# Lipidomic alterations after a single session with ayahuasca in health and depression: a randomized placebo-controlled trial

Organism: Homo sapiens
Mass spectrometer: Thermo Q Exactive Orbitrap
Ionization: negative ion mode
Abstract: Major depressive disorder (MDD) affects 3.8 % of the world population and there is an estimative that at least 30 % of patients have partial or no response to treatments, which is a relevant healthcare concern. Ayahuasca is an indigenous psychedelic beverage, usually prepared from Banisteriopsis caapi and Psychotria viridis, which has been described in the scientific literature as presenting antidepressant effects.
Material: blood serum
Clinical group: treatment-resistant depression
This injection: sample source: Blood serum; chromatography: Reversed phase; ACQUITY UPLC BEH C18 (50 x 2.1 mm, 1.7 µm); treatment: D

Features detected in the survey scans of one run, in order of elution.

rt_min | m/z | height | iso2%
13.46 | 682.0125 | 3.1e5 | -
13.46 | 380.0049 | 3.1e5 | -
13.46 | 236.9712 | 3.0e5 | -
13.46 | 764.9746 | 2.8e5 | -
13.46 | 617.9588 | 2.5e5 | -
13.46 | 217.0756 | 2.5e5 | -
13.46 | 403.1969 | 2.3e5 | -
13.46 | 666.9948 | 2.2e5 | -
13.47 | 221.9992 | 5.0e5 | -
13.47 | 345.0343 | 2.9e5 | -
13.47 | 194.9279 | 2.6e5 | -
13.47 | 516.9512 | 1.9e5 | -
13.48 | 502.9882 | 3.0e5 | -
13.48 | 618.9767 | 2.9e5 | -
13.48 | 763.0129 | 2.9e5 | -
13.48 | 691.9737 | 2.7e5 | -
13.48 | 448.0373 | 2.3e5 | -
13.48 | 144.1109 | 2.0e5 | -
13.48 | 371.1708 | 2.0e5 | -
13.50 | 536.9741 | 4.9e5 | -
13.50 | 814.9440 | 3.4e5 | -
13.50 | 363.0074 | 3.0e5 | -
13.50 | 157.0354 | 3.0e5 | -
13.50 | 575.9535 | 2.8e5 | -
13.50 | 226.1448 | 2.6e5 | -
13.50 | 392.9650 | 2.0e5 | -
13.51 | 590.9394 | 4.3e5 | -
13.51 | 450.1982 | 2.4e5 | -
13.51 | 371.2073 | 2.3e5 | -
13.51 | 572.9420 | 2.1e5 | -
13.51 | 139.0069 | 1.9e5 | -
13.51 | 243.1600 | 1.9e5 | -
13.51 | 377.9889 | 1.8e5 | -
13.51 | 389.2177 | 1.7e5 | -
13.52 | 189.9794 | 3.0e5 | -
13.52 | 475.2548 | 2.7e5 | -
13.52 | 393.1692 | 2.3e5 | -
13.52 | 492.2451 | 2.1e5 | -
13.53 | 509.2518 | 2.8e5 | -
13.53 | 391.1975 | 2.8e5 | -
13.53 | 459.2593 | 2.7e5 | -
13.53 | 365.1368 | 2.7e5 | -
13.53 | 594.3126 | 2.7e5 | -
13.53 | 467.2049 | 2.6e5 | -
13.53 | 433.2078 | 2.6e5 | -
13.53 | 359.2077 | 1.7e5 | -
13.53 | 327.1447 | 1.6e5 | -
13.54 | 264.9459 | 4.3e5 | -
13.54 | 552.2659 | 3.6e5 | -
13.54 | 209.9690 | 3.6e5 | -
13.54 | 197.9629 | 3.5e5 | -
13.54 | 419.2287 | 2.7e5 | -
13.54 | 487.2910 | 2.7e5 | -
13.54 | 447.2233 | 2.6e5 | -
13.54 | 333.1553 | 2.6e5 | -
13.54 | 185.0276 | 2.5e5 | -
13.54 | 429.2128 | 2.3e5 | -
13.54 | 496.2397 | 2.3e5 | -
13.54 | 433.2440 | 2.3e5 | -
13.54 | 491.2482 | 2.2e5 | -
13.54 | 158.9390 | 2.2e5 | -
13.54 | 531.3168 | 2.2e5 | -
13.54 | 547.3111 | 2.0e5 | -
13.54 | 315.1808 | 1.9e5 | -
13.54 | 461.2389 | 1.9e5 | -
13.54 | 405.2128 | 1.8e5 | -
13.54 | 201.1013 | 1.6e5 | -
13.54 | 230.0279 | 1.4e5 | -
13.56 | 411.1789 | 2.9e5 | -
13.56 | 409.1630 | 2.8e5 | -
13.56 | 419.2650 | 2.7e5 | -
13.56 | 217.1080 | 2.5e5 | -
13.56 | 519.2793 | 2.4e5 | -
13.56 | 508.3560 | 2.3e5 | -
13.56 | 327.1806 | 2.2e5 | -
13.56 | 524.2710 | 2.1e5 | -
13.56 | 675.9948 | 2.0e5 | -
13.56 | 273.0984 | 1.5e5 | -
13.57 | 429.2490 | 2.3e5 | -
13.57 | 630.9580 | 1.8e5 | -
13.57 | 227.1291 | 1.6e5 | -
13.57 | 245.1393 | 1.2e5 | -
13.57 | 413.2182 | 1.1e5 | -
13.58 | 473.2754 | 4.4e5 | -
13.58 | 840.5755 | 4.0e5 | -
13.58 | 515.3002 | 3.5e5 | -
13.58 | 423.1789 | 3.3e5 | -
13.58 | 489.2704 | 3.1e5 | -
13.58 | 508.2395 | 3.0e5 | -
13.58 | 503.2860 | 2.9e5 | -
13.58 | 478.2292 | 2.8e5 | -
13.58 | 522.2553 | 2.3e5 | -
13.58 | 113.0608 | 2.2e5 | -
13.58 | 363.2025 | 2.2e5 | -
13.58 | 436.1825 | 2.2e5 | -
13.58 | 493.3385 | 2.2e5 | -
13.58 | 483.3096 | 2.1e5 | -
13.58 | 773.9761 | 2.1e5 | -
13.58 | 554.2814 | 2.1e5 | -
13.58 | 510.2556 | 2.0e5 | -
